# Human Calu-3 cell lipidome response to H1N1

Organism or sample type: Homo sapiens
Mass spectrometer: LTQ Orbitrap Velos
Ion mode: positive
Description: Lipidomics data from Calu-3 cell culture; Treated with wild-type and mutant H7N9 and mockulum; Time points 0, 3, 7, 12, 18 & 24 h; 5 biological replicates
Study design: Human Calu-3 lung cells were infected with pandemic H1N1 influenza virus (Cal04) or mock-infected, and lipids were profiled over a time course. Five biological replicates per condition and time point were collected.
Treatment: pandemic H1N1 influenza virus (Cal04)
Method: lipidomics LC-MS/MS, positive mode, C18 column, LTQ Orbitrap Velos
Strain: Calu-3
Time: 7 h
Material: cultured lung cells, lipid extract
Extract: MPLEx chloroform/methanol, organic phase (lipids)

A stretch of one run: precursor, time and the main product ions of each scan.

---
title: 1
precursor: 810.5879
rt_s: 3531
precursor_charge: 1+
mz_values: [627.5908, 629.7062, 630.6850, 632.6864, 647.7474, 648.6722, 751.5918]
intensity_values: [156, 86, 219, 23, 24, 91, 999]

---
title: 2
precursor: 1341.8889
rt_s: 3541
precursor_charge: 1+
mz_values: [454.2769, 634.5812, 720.5140, 744.6444, 768.6895, 772.7759, 783.6427, 785.5752, 794.7783, 799.0562, 958.6454, 962.7832, 1015.7299, 1027.5859, 1040.1096, 1084.7789, 1137.0175, 1137.7158, 1139.2435, 1180.0149, 1197.0182, 1280.9659, 1283.2876, 1297.8113, 1306.7117, 1309.9570, 1313.9044, 1324.0068]
intensity_values: [76, 118, 91, 177, 119, 88, 140, 69, 88, 98, 126, 75, 119, 158, 107, 72, 75, 72, 71, 113, 65, 220, 79, 98, 160, 212, 117, 999]

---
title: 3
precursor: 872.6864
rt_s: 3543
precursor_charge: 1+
mz_values: [284.1358, 373.2899, 464.4803, 490.5349, 491.5421, 492.8589, 495.5786, 504.3846, 506.4573, 513.5547, 564.8023, 579.0516, 580.4330, 587.2210, 590.6407, 689.4618, 694.6996, 747.7817, 785.5925, 812.6649, 813.6884, 814.8379, 829.5992, 833.7380, 851.3579, 854.3213, 855.4319, 869.2772]
intensity_values: [81, 64, 999, 782, 149, 216, 174, 50, 85, 93, 76, 83, 125, 65, 45, 455, 96, 52, 205, 193, 997, 270, 123, 136, 105, 212, 48, 79]

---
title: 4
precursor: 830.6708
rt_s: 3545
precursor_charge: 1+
mz_values: [184.1172, 240.1728, 324.0637, 336.3298, 397.2554, 412.1374, 460.4797, 465.4524, 470.3789, 490.4446, 504.5105, 520.1597, 537.1987, 540.4305, 563.3588, 574.1943, 576.5710, 732.5233, 758.8584, 770.8787, 771.8356, 786.5601, 787.7218, 803.1388, 812.6859, 813.8568, 814.9478, 830.6688]
intensity_values: [495, 77, 108, 56, 81, 42, 62, 90, 48, 128, 97, 62, 86, 60, 49, 119, 66, 76, 94, 123, 353, 109, 110, 119, 191, 85, 56, 999]

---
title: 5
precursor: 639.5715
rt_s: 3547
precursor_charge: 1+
mz_values: [273.0380, 283.2818, 284.2729, 295.2686, 305.1920, 307.2271, 309.3835, 311.2688, 312.2742, 313.3605, 325.3014, 327.1332, 328.3690, 329.2680, 357.3614, 359.2375, 371.3666, 403.4069, 537.6474, 565.4431, 583.2509, 621.5480, 622.4556, 626.2972, 639.5745]
intensity_values: [8, 394, 255, 12, 13, 171, 11, 354, 330, 35, 14, 14, 19, 21, 15, 8, 8, 8, 14, 13, 21, 71, 13, 11, 999]

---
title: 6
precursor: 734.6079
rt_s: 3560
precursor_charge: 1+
mz_values: [166.1874, 184.0111, 266.1748, 313.3282, 388.3986, 435.2414, 451.3476, 478.3880, 495.6509, 497.9289, 554.5345, 565.7803, 589.5634, 610.7766, 611.6766, 645.6353, 657.7150, 659.2694]
intensity_values: [71, 999, 31, 73, 53, 48, 55, 25, 26, 41, 25, 61, 146, 40, 399, 37, 21, 27]

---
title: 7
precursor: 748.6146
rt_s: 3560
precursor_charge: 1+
mz_values: [184.0157, 184.9880, 186.0009, 364.2977, 563.5818, 607.6477]
intensity_values: [999, 254, 82, 22, 76, 136]

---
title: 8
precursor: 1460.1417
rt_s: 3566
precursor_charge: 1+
mz_values: [339.2830, 364.1613, 367.3608, 392.2905, 589.6365, 712.6028, 730.5515, 731.2927, 952.9380, 980.7650]
intensity_values: [92, 56, 53, 240, 194, 54, 999, 21, 66, 218]

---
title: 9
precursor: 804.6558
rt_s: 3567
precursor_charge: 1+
mz_values: [120.9660, 124.9998, 164.0082, 184.0730, 185.0767, 186.0773, 322.3452, 385.2733, 420.3231, 641.5851, 663.5646, 761.5426]
intensity_values: [64, 25, 116, 999, 154, 49, 23, 140, 30, 69, 71, 114]

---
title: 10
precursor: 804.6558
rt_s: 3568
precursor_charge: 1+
mz_values: [184.0675, 185.1426, 385.2970, 420.3471, 464.3839, 619.5945, 641.5876, 663.7605, 681.7916, 706.6899, 744.7122, 745.6466, 760.7534, 761.6691, 762.6051, 786.6945, 787.6152]
intensity_values: [127, 45, 138, 601, 25, 49, 24, 179, 135, 43, 30, 96, 55, 999, 25, 155, 30]

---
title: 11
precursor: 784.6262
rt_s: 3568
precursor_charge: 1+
mz_values: [184.0333, 475.1629, 515.9081, 518.5981, 520.4067, 601.6028, 661.4951, 724.6949, 725.6813, 775.3060]
intensity_values: [156, 27, 22, 30, 38, 48, 65, 48, 999, 40]

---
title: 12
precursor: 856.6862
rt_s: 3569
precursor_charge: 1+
mz_values: [184.0983, 271.2783, 305.9650, 341.3866, 367.1350, 478.3158, 483.4358, 527.1794, 531.8803, 575.8895, 592.7653, 601.5167, 671.9854, 673.5424, 719.6633, 735.6805, 739.6893, 769.5999, 774.6437, 797.6489, 798.5662, 799.6913, 811.2743, 812.4349, 813.6033, 814.6410, 838.1178, 839.7770]
intensity_values: [318, 89, 383, 96, 145, 110, 77, 440, 218, 159, 150, 67, 59, 251, 440, 154, 90, 369, 289, 999, 62, 219, 219, 90, 137, 99, 746, 58]

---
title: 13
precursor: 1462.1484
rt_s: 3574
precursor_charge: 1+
mz_values: [339.2912, 341.3771, 364.3238, 392.2737, 393.4276, 462.3618, 463.2991, 480.9045, 589.5579, 590.6599, 591.7242, 683.7712, 712.6612, 730.6042, 731.6002, 732.5750, 746.7760, 780.6649, 954.9028, 981.6985, 982.3334, 983.1545, 1063.3442, 1290.1125, 1403.1693, 1418.2008, 1444.1930, 1445.1531]
intensity_values: [157, 50, 83, 206, 272, 46, 55, 45, 77, 159, 180, 88, 57, 428, 999, 482, 70, 49, 96, 189, 50, 96, 67, 46, 54, 83, 89, 107]

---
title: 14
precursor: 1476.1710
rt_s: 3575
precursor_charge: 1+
mz_values: [392.4026, 576.2646, 604.6102, 605.6215, 697.6077, 703.6223, 719.1726, 730.6781, 732.7722, 746.1581, 746.8099, 756.6451, 768.7115, 770.8605, 774.6230, 783.6216, 786.8128, 865.4670, 873.7784, 997.0870, 1226.1003, 1303.9608, 1416.2740, 1417.1693, 1423.5928, 1432.1002, 1458.3469, 1466.9045]
intensity_values: [119, 81, 82, 999, 73, 80, 52, 227, 116, 182, 394, 45, 44, 125, 89, 53, 56, 47, 78, 188, 52, 64, 62, 62, 44, 60, 141, 90]

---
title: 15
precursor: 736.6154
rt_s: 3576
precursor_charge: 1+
mz_values: [184.0813, 226.0046, 306.0826, 417.3455, 442.3299, 454.3383, 463.2651, 553.4291, 554.2161, 557.4094, 570.5942, 589.7628, 590.6914, 591.4807, 611.6538, 612.5952, 613.5775, 616.7460, 637.6013, 677.5256, 678.3894, 692.7316, 693.5480, 736.6088]
intensity_values: [128, 36, 26, 36, 28, 37, 85, 67, 36, 29, 35, 375, 999, 85, 403, 985, 205, 97, 44, 20, 42, 91, 35, 558]

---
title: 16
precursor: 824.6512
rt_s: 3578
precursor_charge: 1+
mz_values: [184.0067, 185.0408, 641.6492, 683.6660, 765.5668]
intensity_values: [999, 55, 28, 102, 113]

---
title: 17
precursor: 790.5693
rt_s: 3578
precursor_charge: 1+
mz_values: [184.0349, 185.0621, 186.1172, 506.4004, 605.7037, 649.6329, 692.4868, 731.6091, 747.7070]
intensity_values: [999, 299, 72, 56, 309, 106, 39, 302, 203]

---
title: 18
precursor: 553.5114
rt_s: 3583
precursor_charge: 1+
mz_values: [168.9711, 239.2435, 243.9582, 268.2782, 349.4110, 414.0369, 456.3292, 493.0869, 495.4573, 496.4406, 497.2770, 498.2741, 531.1947, 535.5645, 536.5842]
intensity_values: [21, 23, 28, 27, 29, 52, 43, 20, 32, 430, 999, 47, 57, 104, 92]

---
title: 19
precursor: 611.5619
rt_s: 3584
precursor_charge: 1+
mz_values: [148.9840, 263.2592, 355.2929, 356.1004, 369.4252, 373.4064, 387.3625, 537.6006, 611.5587]
intensity_values: [20, 25, 199, 75, 31, 122, 999, 21, 113]

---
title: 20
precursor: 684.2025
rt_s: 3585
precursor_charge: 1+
mz_values: [147.0655, 149.0448, 167.0553, 207.0322, 209.0114, 221.0843, 223.0636, 225.0427, 239.0949, 266.9993, 281.0510, 285.0095, 295.1029, 299.0616, 324.9864, 341.0178, 342.9970, 355.0701, 359.0283, 400.9846, 415.0359, 418.9950, 429.0885, 475.0037, 489.0555]
intensity_values: [29, 321, 63, 28, 21, 407, 63, 323, 178, 32, 143, 210, 30, 163, 24, 696, 20, 647, 999, 124, 29, 73, 364, 65, 23]

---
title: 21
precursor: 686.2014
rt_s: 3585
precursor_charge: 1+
mz_values: [149.0447, 151.0416, 167.0549, 221.0841, 222.0842, 223.0794, 225.0424, 226.0426, 227.0384, 239.0949, 281.0505, 285.0090, 287.0069, 299.0614, 301.0588, 341.0171, 342.0176, 343.0155, 355.0698, 356.0705, 357.0677, 359.0281, 360.0286, 361.0258, 402.9817, 429.0879, 430.0892, 431.0866]
intensity_values: [572, 113, 120, 682, 145, 185, 489, 119, 120, 259, 167, 268, 153, 174, 114, 635, 333, 631, 541, 320, 596, 861, 519, 999, 135, 219, 174, 481]

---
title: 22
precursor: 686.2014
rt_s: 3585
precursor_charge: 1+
mz_values: [221.0814, 340.9997, 341.9862, 342.9703, 355.0433, 356.0221, 357.0374, 429.0911, 430.1267, 431.0804, 447.2019]
intensity_values: [23, 88, 52, 86, 106, 67, 130, 426, 326, 999, 29]

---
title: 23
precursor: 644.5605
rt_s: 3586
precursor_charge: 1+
mz_values: [136.9381, 227.1435, 269.0099, 311.2947, 317.2836, 353.4022, 363.2780, 385.2838, 391.2052, 395.3324, 469.4869, 483.4102, 491.1202, 519.3162, 530.5300, 542.6171, 562.5769, 582.9340, 609.8627, 614.7427, 617.3762, 620.3729, 626.6876, 627.5972]
intensity_values: [42, 27, 35, 315, 73, 72, 40, 60, 30, 39, 107, 86, 25, 44, 88, 25, 66, 89, 32, 60, 45, 74, 697, 999]

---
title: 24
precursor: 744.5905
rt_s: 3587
mz_values: [184.0373, 504.4413, 603.6038, 683.7683, 684.5701, 685.5487, 726.6989]
intensity_values: [999, 69, 208, 22, 183, 113, 23]

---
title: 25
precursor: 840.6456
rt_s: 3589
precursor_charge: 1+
mz_values: [184.0383, 185.1785, 503.2336, 516.2751, 518.2833, 535.6957, 538.5341, 556.4264, 571.8950, 584.4523, 655.7388, 657.6318, 718.6754, 744.4753, 781.6442]
intensity_values: [999, 99, 30, 21, 21, 30, 36, 66, 74, 26, 52, 40, 27, 27, 168]

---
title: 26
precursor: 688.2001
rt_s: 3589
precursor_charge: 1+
mz_values: [149.0446, 150.0436, 151.0415, 167.0551, 221.0840, 222.0843, 223.0801, 225.0427, 226.0425, 227.0390, 239.0947, 241.0912, 283.0474, 285.0096, 286.0097, 287.0064, 301.0585, 341.0172, 342.0169, 343.0149, 344.0155, 345.0137, 357.0681, 359.0298, 360.0284, 361.0257, 362.0260, 363.0237]
intensity_values: [936, 196, 395, 184, 424, 200, 377, 492, 221, 484, 183, 169, 173, 266, 217, 465, 222, 258, 247, 762, 278, 288, 291, 347, 405, 999, 395, 450]

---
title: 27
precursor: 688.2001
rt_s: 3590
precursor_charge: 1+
mz_values: [337.3476, 343.8950, 345.0140, 356.9122, 358.2235, 359.1070, 405.4082, 430.1013, 431.8939, 433.1060, 460.0575, 467.3138, 568.0978, 625.5366, 629.3514, 651.3267, 670.3049, 671.5173]
intensity_values: [120, 289, 112, 105, 59, 147, 265, 492, 999, 139, 88, 95, 127, 229, 153, 137, 129, 746]

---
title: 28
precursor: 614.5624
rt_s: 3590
mz_values: [106.8569, 133.0852, 135.1070, 166.0111, 216.2369, 250.2500, 262.2532, 264.2677, 265.2708, 282.2109, 318.6650, 327.0240, 344.7721, 355.2847, 358.0775, 525.6700]
intensity_values: [255, 530, 255, 248, 279, 352, 377, 999, 831, 301, 245, 253, 284, 281, 278, 252]

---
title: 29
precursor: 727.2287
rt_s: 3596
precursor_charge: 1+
mz_values: [231.8531, 263.1793, 329.9907, 348.2843, 387.3212, 435.3721, 587.0385, 602.5422, 629.5388, 668.6903, 670.4750, 672.3450, 680.6831, 683.6171, 684.6256, 706.1105, 710.6786]
intensity_values: [98, 191, 111, 116, 261, 225, 70, 181, 123, 385, 301, 165, 261, 325, 999, 415, 349]

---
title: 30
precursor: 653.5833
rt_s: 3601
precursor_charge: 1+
mz_values: [143.0511, 189.0594, 197.1649, 209.1040, 215.2069, 217.0882, 227.1883, 265.3135, 283.3354, 293.3380, 311.2591, 325.2384, 341.3680, 357.2707, 369.3633, 371.3596, 385.4215, 387.3835, 397.3451, 515.5513, 561.5601, 579.6214, 593.4893, 595.3087, 595.9858, 597.6063, 635.6360, 636.6437]
intensity_values: [46, 57, 41, 44, 48, 48, 71, 54, 56, 243, 671, 37, 205, 80, 50, 47, 125, 183, 74, 38, 101, 94, 44, 67, 53, 109, 999, 106]

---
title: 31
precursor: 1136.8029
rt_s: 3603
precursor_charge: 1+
mz_values: [369.1987, 391.1078, 498.3459, 502.3556, 547.4681, 549.4481, 574.6031, 631.7440, 632.7096, 714.1549, 720.6418, 768.4666, 780.3270, 807.7172, 822.3307, 834.5425, 837.0051, 852.3947, 880.8428, 985.7303, 990.9023, 997.8853, 1030.9956, 1077.9960, 1079.4384, 1102.9840, 1118.9237, 1120.3917]
intensity_values: [82, 72, 95, 46, 54, 50, 71, 66, 48, 113, 48, 55, 61, 94, 66, 73, 50, 74, 143, 74, 100, 49, 107, 69, 79, 100, 999, 63]

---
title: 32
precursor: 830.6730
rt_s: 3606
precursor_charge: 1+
mz_values: [184.0102, 186.1740, 253.2127, 313.3681, 462.3982, 464.4475, 465.0740, 491.4496, 492.5777, 532.2834, 563.2061, 602.7614, 633.7576, 663.3374, 687.8943, 707.1526, 707.9867, 726.7577, 732.4893, 770.6426, 771.5316, 774.6516, 784.6849, 786.8107, 787.6439, 800.9150, 811.9604, 814.3309]
intensity_values: [999, 61, 157, 59, 388, 197, 51, 63, 326, 104, 106, 61, 104, 140, 210, 113, 78, 97, 129, 51, 576, 100, 111, 200, 382, 152, 114, 194]

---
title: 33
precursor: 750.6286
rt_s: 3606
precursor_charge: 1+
mz_values: [184.0049, 184.9942, 186.0338, 626.6743]
intensity_values: [999, 209, 51, 31]

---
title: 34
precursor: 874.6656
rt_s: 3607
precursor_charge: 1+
mz_values: [184.0814, 218.9030, 308.0261, 309.0788, 448.5401, 464.4706, 478.2686, 490.3120, 491.2614, 492.4790, 493.4175, 551.6035, 564.5697, 565.7347, 578.7980, 590.3551, 610.3633, 691.5902, 692.6836, 746.4224, 776.8887, 814.7028, 815.6467, 816.5931, 831.5735, 847.6212, 855.5894, 856.8507]
intensity_values: [999, 63, 57, 58, 55, 78, 90, 310, 62, 539, 100, 103, 91, 149, 76, 97, 53, 485, 126, 71, 65, 174, 974, 75, 106, 93, 162, 119]

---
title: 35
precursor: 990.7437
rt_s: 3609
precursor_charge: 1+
mz_values: [352.2753, 378.1156, 388.3121, 414.1834, 426.0302, 428.0241, 431.2610, 449.9094, 490.5453, 639.7261, 646.5876, 648.7804, 662.2496, 667.8450, 676.7588, 701.6526, 749.5496, 786.2424, 808.5314, 810.6204, 897.3639, 902.6217, 931.7562, 932.6240, 934.5360, 955.5288, 972.5250, 975.1442]
intensity_values: [66, 71, 91, 112, 334, 98, 81, 85, 82, 90, 77, 60, 109, 85, 80, 76, 86, 81, 170, 156, 96, 61, 114, 440, 74, 70, 999, 83]

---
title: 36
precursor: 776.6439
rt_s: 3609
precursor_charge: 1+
mz_values: [124.9997, 184.0730, 185.0767, 186.0774, 652.5995]
intensity_values: [28, 999, 210, 100, 91]

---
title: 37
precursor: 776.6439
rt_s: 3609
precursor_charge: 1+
mz_values: [183.9549, 185.0557, 185.9779, 652.6305, 653.6205, 733.6741]
intensity_values: [427, 111, 55, 999, 20, 42]

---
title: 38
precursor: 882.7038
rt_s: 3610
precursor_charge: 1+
mz_values: [184.0458, 306.0538, 464.3440, 478.4147, 492.3756, 504.4204, 516.6266, 570.0569, 577.5392, 599.5895, 614.3205, 616.6305, 618.0272, 697.5726, 699.6663, 719.5485, 780.6315, 795.6738, 797.7701, 805.6384, 822.6432, 823.5465, 824.2720, 846.5742, 860.5624, 864.6599, 865.8187, 873.8771]
intensity_values: [242, 233, 462, 758, 511, 339, 194, 137, 302, 245, 123, 176, 118, 291, 571, 117, 255, 274, 154, 123, 551, 999, 238, 127, 125, 728, 329, 200]

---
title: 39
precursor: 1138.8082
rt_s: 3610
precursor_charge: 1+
mz_values: [379.0935, 430.9281, 464.3282, 498.3555, 506.2751, 509.3416, 550.2230, 577.5565, 633.6759, 670.4801, 766.1288, 772.7811, 794.6444, 813.9250, 825.0681, 860.6195, 870.1750, 905.4303, 946.0387, 953.5304, 964.4702, 1041.0098, 1077.7686, 1079.8580, 1081.6332, 1100.9564, 1121.1191, 1121.9098]
intensity_values: [142, 125, 119, 583, 92, 126, 115, 88, 141, 74, 145, 144, 141, 203, 82, 98, 181, 86, 158, 81, 104, 125, 134, 170, 203, 133, 999, 98]

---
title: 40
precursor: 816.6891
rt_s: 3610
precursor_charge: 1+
mz_values: [124.9999, 184.0732, 185.0769, 186.0776]
intensity_values: [68, 999, 263, 144]

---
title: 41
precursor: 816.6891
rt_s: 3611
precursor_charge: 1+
mz_values: [184.0370, 185.0844, 186.0353, 187.0387, 464.4981, 491.0505, 492.5016, 631.6340, 675.4690, 718.5171, 757.6144, 759.7301, 773.6234, 786.6965, 798.8494, 799.5231, 816.6995]
intensity_values: [999, 317, 168, 25, 36, 20, 45, 55, 20, 73, 587, 43, 95, 38, 254, 20, 158]

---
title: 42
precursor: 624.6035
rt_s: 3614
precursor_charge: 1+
mz_values: [269.3152, 283.3504, 295.3050, 308.2265, 311.3347, 337.3832, 338.3370, 339.2735, 368.3611, 369.3489, 385.4469, 437.2446, 483.3612, 506.6157, 513.3789, 532.6864, 537.5225, 547.7826, 549.5222, 564.5836, 565.4661, 566.6133, 568.5490, 592.3404, 606.5514, 607.2227, 616.2322, 624.6087]
intensity_values: [80, 28, 17, 21, 21, 29, 26, 16, 15, 27, 15, 22, 46, 14, 14, 30, 23, 35, 13, 27, 14, 17, 47, 19, 192, 42, 37, 999]

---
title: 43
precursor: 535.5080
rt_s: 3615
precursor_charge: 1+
mz_values: [121.0229, 135.0934, 136.9359, 138.9922, 141.1175, 144.8854, 149.1272, 150.9800, 163.1108, 170.2055, 177.1936, 179.1246, 191.2143, 197.1604, 225.2039, 237.2610, 249.2902, 263.1239, 283.2037, 297.2654, 307.3828, 327.2913, 341.2985, 435.5180, 451.5187, 476.5677, 510.1744]
intensity_values: [162, 505, 158, 49, 222, 84, 123, 104, 81, 129, 375, 188, 184, 90, 54, 97, 113, 639, 149, 111, 999, 213, 137, 179, 382, 106, 71]

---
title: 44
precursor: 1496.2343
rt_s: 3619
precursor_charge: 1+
mz_values: [721.7603, 746.6693, 747.7258, 748.7213, 749.7018, 750.6793, 761.8117, 762.7246, 775.7086, 931.7484, 1437.3368]
intensity_values: [20, 125, 162, 999, 163, 42, 32, 162, 21, 95, 33]

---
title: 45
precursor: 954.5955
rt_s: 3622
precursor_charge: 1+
mz_values: [264.2386, 284.2665, 352.9854, 561.5198, 612.6244, 614.7591, 630.7388, 653.5997, 713.7260, 770.7673, 771.5707, 777.7119, 832.7144, 835.8950, 866.8671, 867.7064, 874.3093, 879.6666, 880.7505, 891.6543, 894.7230, 895.7754, 899.1708, 913.9414, 936.0190, 936.8165, 937.6141, 946.4578]
intensity_values: [206, 136, 107, 114, 768, 183, 203, 108, 113, 250, 190, 118, 156, 237, 126, 232, 249, 197, 281, 122, 377, 317, 153, 217, 999, 526, 116, 197]

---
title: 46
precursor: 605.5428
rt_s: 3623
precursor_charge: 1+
mz_values: [135.0848, 137.0629, 149.1106, 151.1806, 152.9770, 163.1305, 165.1117, 177.1941, 191.0864, 237.2007, 247.1800, 248.2478, 249.2263, 264.2664, 265.1718, 266.1821, 267.2226, 321.3058, 322.2560, 323.3791, 341.2822, 347.4104, 530.7555, 531.6241, 548.4028, 549.2814, 550.0615, 587.6505]
intensity_values: [82, 33, 59, 47, 33, 56, 55, 31, 47, 53, 178, 129, 51, 63, 999, 484, 355, 239, 77, 62, 100, 32, 59, 153, 40, 43, 37, 179]

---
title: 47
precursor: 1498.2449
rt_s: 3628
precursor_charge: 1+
mz_values: [748.0500, 748.7199, 749.6906, 750.6843, 762.7158, 763.7390, 764.7300, 931.7712, 932.7537, 1438.3114, 1439.3335]
intensity_values: [39, 811, 999, 184, 150, 171, 36, 75, 103, 47, 30]

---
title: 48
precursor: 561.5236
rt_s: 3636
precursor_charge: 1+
mz_values: [151.0672, 165.1395, 279.2699, 313.3799, 370.1611, 392.1658, 393.0503, 441.3115, 502.8350, 543.3044, 546.3259]
intensity_values: [572, 258, 435, 315, 821, 490, 630, 431, 999, 370, 896]

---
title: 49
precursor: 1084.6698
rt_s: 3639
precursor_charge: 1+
mz_values: [339.0361, 454.3022, 459.2509, 566.6700, 782.6276, 796.9476, 797.8773, 830.9199, 835.8237, 996.9563, 1011.7793, 1013.0699, 1023.8564, 1067.1738, 1067.7928, 1068.9026]
intensity_values: [24, 21, 22, 24, 23, 29, 22, 37, 22, 27, 325, 24, 25, 148, 999, 35]

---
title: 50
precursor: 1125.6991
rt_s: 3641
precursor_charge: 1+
mz_values: [390.0962, 625.7789, 752.6039, 840.6483, 843.5140, 887.6477, 898.0880, 899.5491, 901.1443, 955.7039, 956.7375, 1011.6501, 1013.9891, 1067.1046, 1067.7865, 1108.1138]
intensity_values: [33, 20, 46, 33, 53, 27, 29, 351, 36, 999, 22, 927, 42, 22, 619, 87]

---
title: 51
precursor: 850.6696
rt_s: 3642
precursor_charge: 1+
mz_values: [184.0961, 184.9911, 404.1800, 492.2996, 493.4787, 530.6199, 540.3715, 544.3486, 564.5399, 565.6717, 580.3385, 583.4675, 585.7692, 591.7464, 622.5109, 667.5538, 668.7935, 752.6985, 768.6801, 791.5953, 792.4581, 807.8635, 818.7292, 821.7137, 826.2223, 832.8300, 837.8311, 842.2959]
intensity_values: [999, 85, 39, 245, 28, 43, 50, 76, 71, 48, 34, 31, 42, 32, 28, 476, 98, 163, 99, 827, 56, 31, 35, 55, 61, 71, 41, 129]
